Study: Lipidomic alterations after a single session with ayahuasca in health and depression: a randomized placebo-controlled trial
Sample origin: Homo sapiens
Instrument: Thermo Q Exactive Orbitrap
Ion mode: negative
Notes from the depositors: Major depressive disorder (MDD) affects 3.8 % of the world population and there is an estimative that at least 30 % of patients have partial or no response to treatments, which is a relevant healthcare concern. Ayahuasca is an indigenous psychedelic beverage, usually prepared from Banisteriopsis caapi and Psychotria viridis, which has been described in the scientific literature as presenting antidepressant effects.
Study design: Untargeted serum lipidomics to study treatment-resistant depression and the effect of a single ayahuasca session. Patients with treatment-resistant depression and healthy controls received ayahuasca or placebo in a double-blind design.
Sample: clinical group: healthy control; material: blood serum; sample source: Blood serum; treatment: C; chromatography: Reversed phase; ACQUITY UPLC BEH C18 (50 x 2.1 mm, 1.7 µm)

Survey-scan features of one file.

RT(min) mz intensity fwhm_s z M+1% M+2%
11.93 429.2492 4.2e5 69 - - -
11.93 508.2398 4.2e5 7 - - -
11.93 367.2852 4.1e5 74 - - -
11.93 751.5688 4.1e5 5 - - -
11.93 485.3085 3.3e5 25 - - -
11.93 427.2337 3.1e5 6 - - -
11.93 343.1396 3.1e5 23 - - -
11.93 533.2958 3.0e5 18 - - -
11.93 353.3061 2.9e5 57 - - -
11.93 445.2077 2.9e5 31 - - -
11.93 321.1109 2.8e5 15 - - -
11.93 253.1074 2.6e5 5 - - -
11.93 397.1615 2.5e5 4 - - -
11.93 108.9964 2.4e5 5 - - -
11.93 523.2559 2.4e5 6 - - -
11.93 214.1087 2.4e5 11 - - -
11.93 413.2542 2.3e5 14 - - -
11.93 396.1874 2.2e5 6 - - -
11.94 359.2439 3.4e5 34 - - -
11.94 668.6023 3.4e5 30 - - -
11.94 194.9886 2.9e5 5 - - -
11.94 369.2645 2.9e5 16 - - -
11.94 243.1964 2.8e5 20 - - -
11.96 184.0979 3.8e5 84 - - -
11.96 461.2758 3.7e5 59 - - -
11.96 355.1759 3.1e5 22 - - -
11.96 187.0612 3.0e5 12 - - -
11.96 273.0982 2.7e5 11 - - -
11.96 397.2235 2.4e5 10 - - -
11.96 353.1733 2.3e5 18 - - -
11.97 391.1975 3.7e5 67 - - -
11.97 213.1133 3.4e5 98 - - -
11.97 276.9586 3.0e5 9 - - -
11.97 214.1894 2.9e5 14 - - -
11.97 211.0976 2.8e5 19 - - -
11.97 341.3060 2.5e5 37 - - -
11.97 353.3422 2.1e5 9 - - -
11.98 245.1394 3.3e5 110 - - -
11.98 271.1553 3.3e5 81 - - -
11.98 591.5717 2.8e5 11 - - -
11.98 377.1823 2.4e5 5 - - -
11.99 151.0400 4.1e5 101 - - -
11.99 283.1552 3.8e5 99 - - -
11.99 269.1395 3.6e5 90 - - -
11.99 387.1661 3.5e5 61 - - -
11.99 536.2710 3.4e5 26 - - -
11.99 501.3068 3.0e5 13 - - -
11.99 195.1026 2.2e5 10 - - -
11.99 391.2339 2.2e5 11 - - -
12.01 269.1761 3.9e5 102 - - -
12.02 445.2440 4.8e5 86 - - -
12.02 311.2592 3.8e5 82 - - -
12.03 215.1288 5.0e5 42 - - -
12.03 285.1344 4.9e5 72 - - -
12.03 419.2283 4.4e5 52 - - -
12.03 405.2129 4.0e5 92 - - -
12.03 487.2906 3.3e5 64 - - -
12.03 443.2284 3.0e5 62 - - -
12.03 209.9490 2.9e5 12 - - -
12.03 387.2754 2.6e5 14 - - -
12.03 203.0925 2.5e5 10 - - -
12.03 436.1823 2.2e5 5 - - -
12.03 287.9943 2.1e5 6 - - -
12.04 256.2001 4.0e5 86 - - -
12.04 319.1762 3.3e5 85 - - -
12.04 385.2233 3.2e5 84 - - -
12.04 451.3793 2.7e5 5 - - -
12.04 362.9817 2.7e5 16 - - -
12.04 399.2752 2.7e5 11 - - -
12.04 151.0763 2.4e5 4 - - -
12.04 291.1451 2.1e5 4 - - -
12.05 285.2708 4.8e5 83 - - -
12.05 305.1606 4.7e5 76 - - -
12.05 517.3011 4.2e5 26 - - -
12.05 385.1874 3.4e5 95 - - -
12.05 594.3128 3.3e5 4 - - -
12.05 227.0538 2.8e5 9 - - -
12.05 118.9183 2.6e5 6 - - -
12.05 392.1564 2.5e5 11 - - -
12.05 126.9051 2.3e5 9 - - -
12.05 187.0099 2.3e5 6 - - -
12.06 363.2027 4.8e5 61 - - -
12.06 287.1865 4.6e5 69 - - -
12.06 303.1814 4.4e5 37 - - -
12.06 311.1269 4.2e5 27 - - -
12.06 341.1603 3.8e5 46 - - -
12.06 139.0764 3.2e5 69 - - -
12.06 409.3321 3.0e5 75 - - -
12.06 311.1500 2.8e5 10 - - -
12.06 515.2841 2.6e5 6 - - -
12.06 279.1003 2.1e5 6 - - -
12.08 417.2495 4.4e5 79 - - -
12.08 178.1237 3.8e5 97 - - -
12.08 216.9920 3.7e5 19 - - -
12.08 531.3170 3.6e5 26 - - -
12.08 340.2938 3.3e5 50 - - -
12.08 418.2157 3.2e5 5 - - -
12.08 283.1186 3.0e5 4 - - -
12.08 547.3114 2.8e5 9 - - -
12.08 302.9989 2.5e5 9 - - -
